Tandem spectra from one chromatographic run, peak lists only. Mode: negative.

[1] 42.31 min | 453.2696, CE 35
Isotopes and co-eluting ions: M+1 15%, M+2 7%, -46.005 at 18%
#m/z (Th), intensity
407.2551, 100
434.8648, 9

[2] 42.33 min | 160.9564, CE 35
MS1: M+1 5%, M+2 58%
#m/z (Th), intensity
125.0629, 100

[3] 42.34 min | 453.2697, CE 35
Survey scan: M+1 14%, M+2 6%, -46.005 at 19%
#m/z (Th), intensity
407.2672, 100
435.0164, 6

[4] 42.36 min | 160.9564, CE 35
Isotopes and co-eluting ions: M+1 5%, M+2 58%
#m/z (Th), intensity
125.0565, 100

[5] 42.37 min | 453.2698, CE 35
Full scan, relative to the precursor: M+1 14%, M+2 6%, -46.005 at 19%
#m/z (Th), intensity
407.2881, 100
434.8806, 6

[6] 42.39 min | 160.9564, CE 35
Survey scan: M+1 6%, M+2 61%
#m/z (Th), intensity
125.0347, 100

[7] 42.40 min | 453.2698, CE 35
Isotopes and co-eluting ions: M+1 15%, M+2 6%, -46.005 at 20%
#m/z (Th), intensity
407.2319, 100
434.9629, 6

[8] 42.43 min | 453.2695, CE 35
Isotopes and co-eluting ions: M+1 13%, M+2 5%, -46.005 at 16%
#m/z (Th), intensity
407.2926, 100
435.0440, 6

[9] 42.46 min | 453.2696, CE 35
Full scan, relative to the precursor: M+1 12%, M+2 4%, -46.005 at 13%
#m/z (Th), intensity
407.2462, 100
434.9378, 6

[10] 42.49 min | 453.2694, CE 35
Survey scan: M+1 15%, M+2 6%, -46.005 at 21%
#m/z (Th), intensity
407.2563, 100
435.0857, 4

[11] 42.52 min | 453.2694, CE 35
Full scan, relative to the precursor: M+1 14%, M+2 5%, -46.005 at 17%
#m/z (Th), intensity
407.2979, 100
434.9120, 5

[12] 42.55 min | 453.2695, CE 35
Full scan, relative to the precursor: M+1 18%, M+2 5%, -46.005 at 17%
#m/z (Th), intensity
407.2355, 100
434.8630, 7

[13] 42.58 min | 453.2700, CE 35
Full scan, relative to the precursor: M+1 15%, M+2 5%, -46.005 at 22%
#m/z (Th), intensity
407.2198, 100
434.9882, 6

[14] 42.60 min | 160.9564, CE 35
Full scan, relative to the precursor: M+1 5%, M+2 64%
#m/z (Th), intensity
125.0134, 100

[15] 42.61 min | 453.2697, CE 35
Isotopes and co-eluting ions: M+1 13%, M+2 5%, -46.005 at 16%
#m/z (Th), intensity
407.2711, 100
434.9146, 6

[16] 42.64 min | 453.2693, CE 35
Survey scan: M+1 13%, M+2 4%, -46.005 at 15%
#m/z (Th), intensity
407.2698, 100
434.8493, 7

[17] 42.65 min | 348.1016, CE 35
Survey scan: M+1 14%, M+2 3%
#m/z (Th), intensity
207.0853, 100
304.1446, 77

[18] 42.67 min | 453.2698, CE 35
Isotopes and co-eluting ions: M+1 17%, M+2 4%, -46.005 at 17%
#m/z (Th), intensity
407.2831, 100
435.1092, 7

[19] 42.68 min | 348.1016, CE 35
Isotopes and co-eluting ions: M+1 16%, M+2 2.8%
#m/z (Th), intensity
207.0907, 100
304.0679, 81

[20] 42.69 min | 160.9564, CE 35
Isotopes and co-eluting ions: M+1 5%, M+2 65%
#m/z (Th), intensity
124.9505, 100

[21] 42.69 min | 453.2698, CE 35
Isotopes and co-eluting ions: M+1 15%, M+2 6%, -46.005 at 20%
#m/z (Th), intensity
407.2885, 100
434.8419, 6

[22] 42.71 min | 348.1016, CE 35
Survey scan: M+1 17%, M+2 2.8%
#m/z (Th), intensity
207.0945, 100
304.0648, 82

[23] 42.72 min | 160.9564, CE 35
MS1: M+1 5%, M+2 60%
#m/z (Th), intensity
124.9651, 100

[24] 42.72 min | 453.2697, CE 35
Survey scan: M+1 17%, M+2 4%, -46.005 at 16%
#m/z (Th), intensity
407.2592, 100
434.9687, 5

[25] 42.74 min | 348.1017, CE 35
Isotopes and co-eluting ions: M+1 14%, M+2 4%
#m/z (Th), intensity
207.0566, 100
304.1434, 80

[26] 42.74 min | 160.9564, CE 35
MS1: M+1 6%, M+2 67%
#m/z (Th), intensity
125.0299, 100

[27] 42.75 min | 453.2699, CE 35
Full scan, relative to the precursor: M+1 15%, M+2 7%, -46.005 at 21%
#m/z (Th), intensity
407.2307, 100
434.9730, 6

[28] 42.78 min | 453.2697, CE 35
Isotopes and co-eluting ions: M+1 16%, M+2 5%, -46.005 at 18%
#m/z (Th), intensity
407.2100, 100
434.9129, 6

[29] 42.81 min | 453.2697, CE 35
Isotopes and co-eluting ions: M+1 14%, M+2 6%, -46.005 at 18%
#m/z (Th), intensity
407.2511, 100
434.9673, 6

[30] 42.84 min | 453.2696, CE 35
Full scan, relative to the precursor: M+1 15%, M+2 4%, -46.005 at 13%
#m/z (Th), intensity
407.2781, 100
435.0038, 6

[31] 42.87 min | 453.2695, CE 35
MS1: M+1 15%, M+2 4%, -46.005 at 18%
#m/z (Th), intensity
407.3499, 100
435.0076, 5

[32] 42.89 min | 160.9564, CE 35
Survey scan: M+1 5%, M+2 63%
#m/z (Th), intensity
124.9793, 100

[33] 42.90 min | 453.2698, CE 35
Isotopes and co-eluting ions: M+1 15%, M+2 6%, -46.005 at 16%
#m/z (Th), intensity
407.2679, 100
434.9835, 6

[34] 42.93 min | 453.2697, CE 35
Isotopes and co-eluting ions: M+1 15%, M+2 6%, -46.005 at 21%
#m/z (Th), intensity
407.2434, 100
434.9857, 6

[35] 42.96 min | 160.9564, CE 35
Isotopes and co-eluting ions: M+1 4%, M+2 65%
#m/z (Th), intensity
125.0282, 100

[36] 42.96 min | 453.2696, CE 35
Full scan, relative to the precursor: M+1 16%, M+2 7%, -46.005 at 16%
#m/z (Th), intensity
407.2426, 100
434.8045, 7

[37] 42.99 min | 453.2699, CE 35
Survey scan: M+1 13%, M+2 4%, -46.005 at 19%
#m/z (Th), intensity
407.2600, 100
434.8889, 8

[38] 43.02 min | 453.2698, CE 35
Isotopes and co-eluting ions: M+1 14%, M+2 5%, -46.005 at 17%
#m/z (Th), intensity
407.2683, 100
435.0330, 5

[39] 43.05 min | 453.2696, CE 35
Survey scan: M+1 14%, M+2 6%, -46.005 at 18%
#m/z (Th), intensity
407.2473, 100
435.0963, 5

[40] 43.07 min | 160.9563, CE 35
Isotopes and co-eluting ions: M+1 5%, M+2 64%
#m/z (Th), intensity
125.0857, 100

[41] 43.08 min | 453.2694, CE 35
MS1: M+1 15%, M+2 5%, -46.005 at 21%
#m/z (Th), intensity
407.2807, 100
435.0857, 5

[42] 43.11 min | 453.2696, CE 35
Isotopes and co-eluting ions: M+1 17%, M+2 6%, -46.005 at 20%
#m/z (Th), intensity
407.2534, 100
434.8678, 7

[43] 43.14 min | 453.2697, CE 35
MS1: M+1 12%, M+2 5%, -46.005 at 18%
#m/z (Th), intensity
407.2668, 100
434.8279, 7

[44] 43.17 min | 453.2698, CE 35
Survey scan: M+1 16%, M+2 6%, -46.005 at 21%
#m/z (Th), intensity
407.2364, 100
435.0136, 5

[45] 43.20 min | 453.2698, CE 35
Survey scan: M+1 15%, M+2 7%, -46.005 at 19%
#m/z (Th), intensity
407.2661, 100
435.0778, 6

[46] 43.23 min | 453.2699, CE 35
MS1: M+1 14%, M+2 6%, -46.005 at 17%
#m/z (Th), intensity
407.2437, 100
434.9809, 6

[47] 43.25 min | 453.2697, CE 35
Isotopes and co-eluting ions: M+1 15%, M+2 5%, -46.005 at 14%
#m/z (Th), intensity
407.2499, 100
434.8479, 7

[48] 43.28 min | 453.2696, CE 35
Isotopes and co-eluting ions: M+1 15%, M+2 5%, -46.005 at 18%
#m/z (Th), intensity
407.2229, 100
435.0898, 5

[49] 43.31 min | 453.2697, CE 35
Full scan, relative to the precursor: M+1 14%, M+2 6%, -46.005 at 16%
#m/z (Th), intensity
407.2725, 100
434.9941, 7

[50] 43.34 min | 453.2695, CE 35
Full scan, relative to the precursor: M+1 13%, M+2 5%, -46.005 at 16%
#m/z (Th), intensity
407.2541, 100
434.9578, 6

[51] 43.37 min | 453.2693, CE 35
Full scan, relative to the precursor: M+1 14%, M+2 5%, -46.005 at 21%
#m/z (Th), intensity
407.2509, 100
435.0280, 6

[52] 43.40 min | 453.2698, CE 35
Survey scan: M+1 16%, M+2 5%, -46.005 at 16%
#m/z (Th), intensity
407.2276, 100
435.0627, 5

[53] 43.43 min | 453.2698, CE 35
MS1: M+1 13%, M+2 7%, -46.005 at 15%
#m/z (Th), intensity
407.2709, 100
435.0521, 6

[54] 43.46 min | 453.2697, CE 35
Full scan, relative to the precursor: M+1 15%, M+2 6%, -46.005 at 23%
#m/z (Th), intensity
407.2602, 100
434.8321, 7

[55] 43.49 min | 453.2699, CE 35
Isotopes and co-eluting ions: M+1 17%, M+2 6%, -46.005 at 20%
#m/z (Th), intensity
407.1943, 100
434.9144, 6

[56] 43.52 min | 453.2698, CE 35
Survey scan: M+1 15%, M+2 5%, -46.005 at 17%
#m/z (Th), intensity
407.2482, 100
434.8267, 7

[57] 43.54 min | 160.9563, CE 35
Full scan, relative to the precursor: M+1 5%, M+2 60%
#m/z (Th), intensity
125.0627, 100
160.9549, 14

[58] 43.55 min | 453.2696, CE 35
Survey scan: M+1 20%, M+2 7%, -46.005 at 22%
#m/z (Th), intensity
407.2350, 100
435.0554, 4

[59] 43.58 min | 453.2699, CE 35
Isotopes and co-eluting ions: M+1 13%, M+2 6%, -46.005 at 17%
#m/z (Th), intensity
407.2483, 100
434.8749, 7

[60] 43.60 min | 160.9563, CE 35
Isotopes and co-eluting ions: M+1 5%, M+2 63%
#m/z (Th), intensity
124.9583, 100

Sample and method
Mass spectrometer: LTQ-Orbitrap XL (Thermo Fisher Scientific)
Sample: blank injection
Title: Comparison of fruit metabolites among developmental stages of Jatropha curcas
